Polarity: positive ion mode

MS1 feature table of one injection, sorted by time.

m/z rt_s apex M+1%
125.971 907 1.8e1 -
603.561 907 1.8e1 -
663.655 907 1.4e1 -
313.272 908 5.3e1 -
624.625 908 3.7e1 -
634.641 908 2.9e1 -
633.613 908 2.2e1 -
927.245 908 1.4e1 -
301.146 908 1.2e1 -
580.582 908 4.4e1 -
223.990 908 4.4e1 -
244.886 908 2.3e1 -
560.525 908 2.1e1 -
609.603 908 2.0e1 -
555.567 908 1.6e1 -
529.248 908 1.5e1 -
693.701 908 1.3e1 -
182.195 908 1.1e1 -
607.601 909 3.2e1 -
588.541 909 2.1e1 -
625.652 909 1.9e1 -
551.548 909 1.6e1 -
578.561 909 4.2e1 -
572.515 909 2.7e1 -
117.964 909 2.6e1 -
506.469 909 2.6e1 -
554.441 909 2.5e1 -
547.504 909 2.3e1 -
167.988 909 2.0e1 -
313.900 909 1.5e1 -
668.610 909 1.4e1 -
165.992 910 5.3e1 -
635.624 910 2.6e1 -
617.568 910 2.4e1 -
523.498 910 1.9e1 -
541.550 910 1.7e1 -
113.964 910 1.5e1 -
712.665 910 1.3e1 -
515.361 910 4.9e1 -
142.990 910 4.6e1 -
510.400 910 3.0e1 -
156.991 910 2.5e1 -
589.555 910 1.5e1 -
642.484 910 1.3e1 -
182.964 911 5.6e1 -
646.620 911 3.6e1 -
554.566 911 3.2e1 -
494.814 911 2.2e1 -
688.675 911 2.0e1 -
595.594 911 1.7e1 -
666.696 911 1.6e1 -
149.023 911 1.3e1 -
620.605 911 4.7e1 -
686.652 911 2.2e1 -
301.141 911 1.9e1 -
714.667 911 1.2e1 -
515.352 912 5.1e1 -
471.333 912 4.9e1 -
650.659 912 3.7e1 -
616.590 912 2.8e1 -
565.549 912 2.4e1 -
482.470 912 2.2e1 -
609.612 912 2.0e1 -
592.588 912 4.0e1 -
604.581 912 3.8e1 -
512.513 913 3.4e1 -
591.562 913 3.1e1 -
110.018 913 2.1e1 -
680.712 913 2.0e1 -
338.340 913 1.6e1 -
698.663 913 1.2e1 -
647.431 913 1.1e1 -
136.023 913 1.1e1 -
590.556 913 3.7e1 -
765.483 913 2.4e1 -
569.580 913 2.3e1 -
110.020 913 2.1e1 -
101.966 913 1.5e1 -
165.995 914 4.8e1 -
548.522 914 4.3e1 -
608.614 914 4.1e1 -
799.516 914 3.6e1 -
596.611 914 2.9e1 -
664.670 914 2.5e1 -
675.655 914 1.5e1 -
101.009 914 3.9e1 -
602.567 914 3.4e1 -
539.538 914 2.8e1 -
484.473 914 2.1e1 -
472.326 914 1.9e1 -
103.957 914 1.9e1 -
861.465 914 1.8e1 -
927.233 914 1.7e1 -
645.623 914 1.7e1 -
552.551 915 5.1e1 -
634.618 915 3.8e1 -
594.604 915 3.5e1 -
453.781 915 2.9e1 -
549.522 915 2.6e1 -
518.468 915 2.2e1 -
666.690 915 2.0e1 -
113.516 915 1.7e1 -
338.346 915 1.6e1 -
111.912 915 1.4e1 -
102.506 915 1.3e1 -
182.966 915 5.7e1 -
510.501 915 4.4e1 -
589.241 915 2.3e1 -
829.511 915 2.3e1 -
525.519 915 2.2e1 -
682.642 915 1.8e1 -
145.958 916 5.4e1 -
101.507 916 4.5e1 -
100.960 916 3.3e1 -
616.570 916 3.3e1 -
633.609 916 2.5e1 -
619.599 916 2.4e1 -
631.591 916 2.0e1 -
609.623 916 1.8e1 -
675.679 916 1.4e1 -
471.326 916 6.0e1 -
648.632 916 3.1e1 -
561.530 916 2.5e1 -
117.961 916 2.4e1 -
541.560 916 2.0e1 -
572.511 916 2.0e1 -
457.310 916 1.6e1 -
241.887 916 1.5e1 -
594.588 917 5.0e1 -
592.586 917 4.6e1 -
554.561 917 3.9e1 -
660.639 917 3.3e1 -
506.469 917 2.9e1 -
577.551 917 2.7e1 -
642.607 917 1.9e1 -
492.445 917 1.8e1 -
258.919 917 1.6e1 -
587.537 917 1.5e1 -
207.017 917 1.3e1 -
582.596 917 3.8e1 -
604.584 917 3.7e1 -
541.202 917 2.7e1 -
530.483 917 1.4e1 -
154.970 917 1.2e1 -
871.490 917 1.1e1 -
534.500 918 4.1e1 -
496.485 918 3.9e1 -
560.511 918 3.8e1 -
604.574 918 3.8e1 -
674.660 918 3.3e1 -
532.489 918 3.1e1 -
511.512 918 2.3e1 -
593.579 918 2.3e1 -
589.537 918 2.3e1 -
558.499 918 2.0e1 -
428.300 918 1.7e1 -
112.970 918 1.1e1 -
512.514 918 3.1e1 -
146.986 918 2.4e1 -
559.140 918 2.3e1 -
800.533 918 1.7e1 -
662.664 919 4.2e1 -
142.991 919 4.1e1 -
661.638 919 2.0e1 -
523.510 919 2.0e1 -
441.314 919 1.9e1 -
580.573 919 4.8e1 -
621.608 919 2.6e1 -
600.553 919 2.4e1 -
575.537 919 2.3e1 -
468.456 919 2.1e1 -
554.435 919 1.8e1 -
928.248 919 1.1e1 -
582.588 920 4.2e1 -
658.624 920 4.1e1 -
590.571 920 4.0e1 -
609.610 920 2.3e1 -
535.508 920 2.2e1 -
286.908 920 2.1e1 -
492.460 920 1.9e1 -
556.586 920 1.9e1 -
102.128 920 1.5e1 -
742.714 920 1.4e1 -
644.604 920 3.3e1 -
546.509 920 3.3e1 -
603.581 920 2.5e1 -
537.511 920 2.5e1 -
663.671 920 2.1e1 -
428.311 920 1.7e1 -
633.415 920 1.5e1 -
538.532 921 5.7e1 -
608.620 921 4.2e1 -
596.622 921 3.3e1 -
560.519 921 3.2e1 -
581.582 921 2.7e1 -
623.633 921 2.4e1 -
413.266 921 2.2e1 -
422.348 921 1.9e1 -
136.026 921 1.3e1 -
137.970 921 1.2e1 -
636.640 921 5.3e1 48
165.991 921 5.1e1 -
554.568 921 4.7e1 -
540.543 921 4.5e1 -
100.957 921 3.1e1 -
649.637 921 2.7e1 -
927.249 921 2.2e1 -
682.631 921 2.1e1 -
516.464 921 1.1e1 -
551.527 922 2.9e1 -
595.594 922 2.8e1 -
515.357 922 2.6e1 -
547.498 922 1.8e1 -
584.616 922 1.6e1 -
861.489 922 1.4e1 -
183.967 922 1.4e1 -
601.562 922 1.4e1 -
498.502 922 2.7e1 -
765.467 922 2.5e1 -
575.531 922 2.1e1 -
494.812 922 1.9e1 -
313.907 922 1.6e1 -
657.615 922 1.4e1 -
712.670 922 1.3e1 -
508.489 923 4.5e1 -
567.569 923 3.2e1 -
687.648 923 1.6e1 -
113.515 923 1.5e1 -
244.881 923 1.3e1 -
529.250 923 1.2e1 -
550.533 923 5.6e1 -
593.585 923 2.8e1 -
138.979 923 2.6e1 -
273.167 923 1.8e1 -
702.680 923 1.7e1 -
186.980 924 6.2e1 -
630.592 924 3.1e1 -
605.579 924 2.9e1 -
623.636 924 2.7e1 -
470.466 924 2.0e1 -
527.546 924 1.9e1 -
570.592 924 1.9e1 -
675.662 924 1.5e1 -
513.510 924 1.4e1 -
585.521 924 1.3e1 -
559.515 924 1.3e1 -
606.600 924 5.6e1 -
167.990 924 2.3e1 -
504.456 924 1.7e1 -
715.672 924 1.5e1 -
223.988 925 3.4e1 -
730.716 925 1.5e1 -
587.523 925 1.1e1 -
642.587 925 2.8e1 -
690.688 925 2.7e1 -
523.497 925 2.2e1 -
601.545 925 2.1e1 -
518.459 925 1.7e1 -
285.918 925 1.4e1 -
536.515 926 5.3e1 -
595.599 926 3.1e1 -
591.568 926 3.1e1 -
563.535 926 2.9e1 -
698.651 926 1.4e1 -
548.515 926 5.9e1 38
558.493 926 3.1e1 -
471.328 926 2.8e1 -
702.664 926 2.1e1 -
706.713 926 2.1e1 -
629.593 926 1.8e1 -
124.965 926 1.6e1 -
102.507 926 1.3e1 -
383.274 927 5.8e1 -
634.626 927 4.6e1 -
664.669 927 4.4e1 -
630.599 927 3.4e1 -
619.590 927 2.7e1 -
562.533 928 5.8e1 -
632.614 928 5.6e1 45
526.535 928 4.7e1 -
597.623 928 2.7e1 -
482.473 928 2.4e1 -
677.669 928 2.4e1 -
642.599 928 2.2e1 -
156.990 928 2.2e1 -
861.474 928 2.1e1 -
569.580 928 1.9e1 -
516.452 928 1.7e1 -
712.679 928 1.3e1 -
625.640 928 3.2e1 -
284.910 928 3.2e1 -
101.966 928 2.0e1 -
601.554 928 1.8e1 -
519.476 928 1.3e1 -
273.158 928 1.2e1 -
564.555 929 5.7e1 -
622.618 929 4.5e1 -
602.559 929 4.1e1 -
605.588 929 2.9e1 -
453.780 929 2.7e1 -
728.694 929 1.8e1 -
542.565 929 1.6e1 -
568.578 929 4.8e1 -
534.500 929 4.6e1 49
634.630 929 4.5e1 -
716.704 929 2.6e1 -
101.007 929 2.6e1 -
117.962 929 1.9e1 -
548.524 930 4.7e1 -
508.482 930 3.7e1 -
496.476 930 3.6e1 -
441.307 930 2.7e1 -
556.579 930 2.4e1 -
643.598 930 2.3e1 -
645.614 930 2.0e1 -
758.575 930 2.0e1 -
612.642 930 1.9e1 -
514.542 930 1.8e1 -
570.506 930 1.6e1 -
229.139 930 1.5e1 -
650.661 930 5.1e1 -
510.506 930 4.5e1 -
182.966 930 4.3e1 -
647.627 930 3.0e1 -
619.604 930 2.5e1 -
215.121 930 1.7e1 -
524.521 931 4.6e1 -
588.549 931 4.4e1 -
511.516 931 1.9e1 -
158.971 931 1.8e1 -
528.547 931 1.8e1 -
787.450 931 1.5e1 -
626.674 931 1.5e1 -
579.563 931 3.3e1 -
614.577 931 3.2e1 -
572.513 931 2.4e1 -
544.490 931 2.2e1 -
100.959 931 2.1e1 -
286.914 931 1.5e1 -
618.600 932 5.4e1 -
630.598 932 4.2e1 -
577.547 932 3.8e1 -
672.643 932 3.3e1 45
631.585 932 2.9e1 -
553.555 932 2.8e1 -
659.611 932 2.5e1 -
523.509 932 2.4e1 -
547.499 932 2.2e1 -
540.553 932 4.7e1 52
539.537 932 3.5e1 -
581.586 932 3.3e1 -
600.558 932 3.1e1 -
558.503 932 3.0e1 -
532.483 932 2.6e1 -
182.195 932 1.7e1 -
928.237 932 1.7e1 -
468.451 932 1.6e1 -
732.733 932 1.6e1 -
102.093 932 1.3e1 -
568.586 933 4.6e1 -
182.963 933 3.8e1 -
284.914 933 2.9e1 -
603.567 933 2.5e1 -
670.637 933 2.2e1 -
699.639 933 1.4e1 -
715.672 933 1.2e1 -
339.258 933 1.2e1 -
646.626 933 4.3e1 -
553.546 933 3.7e1 -
482.467 933 2.7e1 -
617.579 933 2.6e1 -
583.592 933 2.5e1 -
698.664 933 2.2e1 -
675.656 933 2.1e1 -
518.469 933 2.0e1 -
490.446 933 1.3e1 -
644.611 934 3.4e1 -
142.993 934 3.1e1 -
690.676 934 3.0e1 -
670.628 934 2.5e1 -
677.671 934 2.4e1 -
706.722 934 2.1e1 -
313.276 934 1.8e1 -
632.604 934 4.7e1 -
551.539 934 3.4e1 -
609.608 934 3.2e1 -
114.015 934 2.7e1 -
486.507 934 1.1e1 -
608.614 935 6.1e1 -
536.521 935 5.8e1 -
623.635 935 4.1e1 -
223.992 935 3.6e1 -
563.534 935 3.5e1 -
649.644 935 3.2e1 -
686.646 935 2.6e1 -
665.676 935 2.5e1 -
188.977 935 1.2e1 -
740.694 935 1.2e1 -
863.473 935 1.1e1 -
567.349 935 1.1e1 -
